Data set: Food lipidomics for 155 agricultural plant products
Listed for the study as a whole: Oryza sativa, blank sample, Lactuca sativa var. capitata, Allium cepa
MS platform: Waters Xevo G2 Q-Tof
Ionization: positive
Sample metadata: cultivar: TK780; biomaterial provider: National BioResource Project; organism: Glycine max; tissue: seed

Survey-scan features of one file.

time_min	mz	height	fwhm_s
13.37	302.1637	7.0e2	3
13.38	183.1420	9.9e2	2
13.38	243.1241	7.6e2	5
13.38	269.1703	7.0e2	3
13.38	199.0951	1.1e3	2
13.38	241.1419	8.5e2	5
13.38	304.1740	6.2e2	3
13.39	225.1109	1.0e3	6
13.39	197.1193	8.8e2	3
13.39	267.1463	6.5e2	2
13.39	170.1280	1.6e3	6
13.39	201.1125	8.9e2	4
13.39	209.1167	8.3e2	3
13.40	239.1250	9.4e2	8
13.40	169.1262	6.0e2	3
13.40	237.1441	5.8e2	3
13.40	244.1549	1.1e3	9
13.40	179.1077	7.1e2	8
13.41	188.9583	1.5e3	5
13.41	137.0961	9.0e2	3
13.41	185.0828	8.1e2	2
13.41	267.1217	7.1e2	2
13.41	213.1492	6.4e2	8
13.41	151.0973	6.2e2	4
13.41	245.1335	6.2e2	3
13.42	209.1139	1.1e3	2
13.42	283.1534	6.6e2	6
13.42	115.0756	6.5e2	4
13.42	199.1379	8.9e2	1
13.42	145.9860	8.8e2	10
13.42	269.1402	7.1e2	4
13.42	199.1002	6.9e2	4
13.43	285.1675	6.7e2	2
13.43	171.1062	6.1e2	3
13.43	195.1009	6.0e2	7
13.43	288.1854	1.1e3	1
13.43	155.1062	1.1e3	8
13.43	211.0977	8.6e2	13
13.43	267.1543	8.4e2	2
13.43	391.2807	6.4e2	2
13.44	201.1145	1.0e3	8
13.44	179.1088	9.7e2	2
13.44	297.1293	6.1e2	2
13.44	241.1459	1.3e3	7
13.44	228.1978	1.2e3	3
13.44	185.0797	5.7e2	2
13.45	170.1310	1.1e3	1
13.45	187.0955	1.0e3	2
13.45	269.1740	6.1e2	2
13.46	211.0927	8.1e2	1
13.46	223.1360	7.9e2	2
13.46	215.1259	6.0e2	4
13.46	153.0910	6.4e2	3
13.47	253.1454	1.4e3	4
13.47	228.1952	1.3e3	11
13.47	318.1925	9.2e2	3
13.47	207.1390	7.3e2	2
13.47	251.1847	6.5e2	5
13.47	271.1532	6.2e2	5
13.47	234.1359	6.1e2	2
13.47	288.1801	1.2e3	8
13.47	157.0879	9.7e2	3
13.47	209.1548	6.4e2	2
13.47	237.1482	6.0e2	3
13.48	256.1579	6.0e2	3
13.48	155.1095	9.4e2	3
13.48	197.1198	9.4e2	2
13.48	251.1272	7.2e2	6
13.49	211.1330	1.9e3	24
13.49	267.1533	7.6e2	3
13.49	276.1423	7.1e2	3
13.49	271.1907	6.9e2	5
13.49	187.1337	5.7e2	1
13.49	190.9577	1.6e3	20
13.49	251.1900	8.0e2	3
13.49	101.0600	7.7e2	3
13.49	211.0966	7.7e2	4
13.49	239.1355	7.0e2	1
13.50	193.1221	8.2e2	6
13.50	141.0913	1.1e3	1
13.50	195.1386	8.3e2	11
13.51	221.1538	6.7e2	2
13.51	125.0923	5.8e2	1
13.51	129.1034	9.5e2	7
13.51	105.9539	7.2e2	3
13.52	197.1152	8.9e2	2
13.52	261.1544	6.6e2	3
13.52	227.1258	2.3e3	2
13.52	253.1842	6.0e2	3
13.52	229.1463	1.2e3	2
13.52	171.1491	1.0e3	5
13.52	139.0748	9.6e2	7
13.52	119.0910	9.2e2	6
13.52	318.1941	6.9e2	2
13.52	205.0667	6.0e2	2
13.53	245.1410	7.2e2	3
13.53	260.1501	1.3e3	16
13.54	177.1305	6.5e2	2
13.54	255.1940	7.8e2	2
13.55	155.1080	1.1e3	3
13.55	190.9616	1.1e3	2
13.55	111.0835	1.1e3	2
13.55	101.0596	1.0e3	1
13.55	225.1157	7.9e2	2
13.55	269.1760	6.4e2	2
13.55	276.1460	5.8e2	3
13.55	183.1023	2.1e3	25
13.55	185.1183	1.0e3	2
13.55	119.0882	8.0e2	6
13.55	123.0794	7.9e2	1
13.55	211.1016	6.4e2	2
13.55	262.1606	5.9e2	3
13.56	170.1293	1.5e3	11
13.56	304.1767	6.7e2	5
13.56	215.1610	5.8e2	3
13.56	209.1126	1.0e3	2
13.57	245.1417	9.8e2	1
13.57	244.1533	8.8e2	4
13.57	267.1166	6.3e2	2
13.57	269.1379	1.0e3	4
13.57	225.1127	9.4e2	6
13.57	185.0802	6.2e2	4
13.58	185.1136	1.3e3	2
13.58	246.1682	1.3e3	3
13.58	130.1599	1.1e3	3
13.58	151.0985	6.3e2	2
13.58	123.0810	1.8e3	9
13.58	272.1838	7.1e2	3
13.58	187.0973	6.9e2	10
13.58	225.1536	5.9e2	2
13.58	245.1393	9.2e2	3
13.58	199.0926	7.9e2	3
13.58	243.1240	7.1e2	1
13.59	211.1330	2.1e3	5
13.59	229.1415	1.5e3	5
13.59	274.1642	1.2e3	5
13.59	239.1243	8.9e2	3
13.59	262.1690	6.4e2	2
13.59	179.1045	6.1e2	1
13.60	267.1572	8.2e2	14
13.60	302.1930	5.7e2	3
13.61	139.0504	1.1e3	28
13.61	244.1573	1.0e3	3
13.61	139.0782	7.2e2	1
13.61	190.9586	1.3e3	11
13.61	253.1418	8.1e2	7
13.62	153.0907	9.5e2	4
13.62	241.1460	7.5e2	5
13.62	255.1587	1.1e3	4
13.62	255.1193	7.1e2	2
13.62	223.1004	6.5e2	2
13.63	223.1354	8.3e2	1
13.63	127.0751	6.4e2	2
13.63	258.1212	6.0e2	3
13.63	218.1381	5.9e2	2
13.63	141.0896	1.5e3	1
13.63	149.9331	1.5e3	3
13.63	209.1180	1.1e3	3
13.63	111.0835	1.0e3	1
13.64	225.1127	8.7e2	2
13.64	269.1416	7.6e2	3
13.64	283.1511	5.8e2	3
13.64	185.0814	5.7e2	3
13.65	190.9539	1.4e3	3
13.65	171.1487	8.2e2	4
13.65	193.1223	7.6e2	2
13.65	272.1476	1.1e3	1
13.65	218.1421	6.1e2	2
13.65	302.1872	5.8e2	1
13.66	171.1020	1.1e3	25
13.66	141.0935	7.6e2	2
13.66	237.1468	7.0e2	2
13.66	223.1307	6.4e2	2
13.66	169.1239	6.2e2	6
13.66	199.0966	1.0e3	3
13.66	274.1691	7.7e2	2
13.66	225.1485	6.0e2	7
13.66	267.1175	5.9e2	3
13.66	244.1515	1.5e3	2
13.66	318.1931	9.9e2	3
13.66	304.1754	6.9e2	1
13.66	256.1576	6.0e2	3
13.67	255.1615	1.2e3	2
13.67	130.1591	8.0e2	5
13.67	255.1243	7.2e2	2
13.67	193.1266	5.7e2	1
13.67	137.0949	7.4e2	1
13.67	209.1493	6.2e2	3
13.68	262.1656	7.6e2	6
13.68	271.1521	7.4e2	2
13.68	171.1035	1.2e3	2
13.68	195.0999	9.6e2	3
13.68	197.1164	8.2e2	3
13.68	251.1245	7.7e2	2
13.68	251.1645	6.0e2	2
13.69	139.0497	9.5e2	6
13.69	271.1888	7.0e2	5
13.69	283.1571	6.8e2	3
13.70	204.1226	1.1e3	2
13.70	269.1755	9.9e2	4
